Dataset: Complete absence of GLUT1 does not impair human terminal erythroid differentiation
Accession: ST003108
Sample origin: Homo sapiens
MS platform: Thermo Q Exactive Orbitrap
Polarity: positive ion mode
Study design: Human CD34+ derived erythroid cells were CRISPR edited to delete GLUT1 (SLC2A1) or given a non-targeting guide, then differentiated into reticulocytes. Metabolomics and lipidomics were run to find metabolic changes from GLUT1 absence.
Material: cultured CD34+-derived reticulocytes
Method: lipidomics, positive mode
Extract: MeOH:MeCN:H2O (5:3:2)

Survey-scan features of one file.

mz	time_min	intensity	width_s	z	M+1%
769.6078	2.80	1.2e5	9	-	-
711.5861	2.80	1.0e5	5	-	-
665.6188	2.80	8.7e4	6	-	-
225.1960	2.80	5.1e4	95	-	-
792.5755	2.82	1.9e5	4	-	-
425.3619	2.82	1.3e5	6	-	-
850.5985	2.82	7.4e4	17	-	-
194.1177	2.82	4.5e4	143	-	-
466.1390	2.84	2.0e5	5	-	-
801.6467	2.86	1.6e5	9	-	-
870.6675	2.86	1.0e5	9	-	-
916.6550	2.88	2.0e5	8	1	45
461.2880	2.88	1.4e5	66	-	-
703.2124	2.88	1.1e5	9	-	-
355.0693	2.88	7.3e4	9	-	-
184.0694	2.90	1.4e5	11	-	-
185.0763	2.90	1.3e5	20	-	-
220.0272	2.90	4.9e4	13	-	-
269.2110	2.90	4.4e4	150	-	-
692.5172	2.92	1.1e5	6	-	-
901.6955	2.97	2.0e5	5	-	-
196.1431	2.97	1.8e5	4	-	-
843.5987	2.97	1.4e5	9	-	-
159.0413	3.01	1.3e5	19	-	-
438.3783	3.01	8.4e4	14	-	-
158.9724	3.07	1.6e5	49	-	-
260.0563	3.07	7.0e4	20	-	-
842.6699	3.09	1.7e5	5	-	-
614.5547	3.09	1.0e5	6	-	-
616.1767	3.09	9.0e4	45	-	-
260.1537	3.09	7.1e4	26	-	-
473.2645	3.09	4.7e4	11	-	-
737.6155	3.11	1.6e5	6	1	55
844.6168	3.11	1.5e5	5	-	-
519.3425	3.11	1.2e5	6	-	-
459.2852	3.11	5.4e4	13	-	-
155.9954	3.11	5.2e4	47	-	-
613.5552	3.13	8.1e4	6	-	-
326.3782	3.13	3.9e4	39	-	-
159.0327	3.15	8.0e4	49	-	-
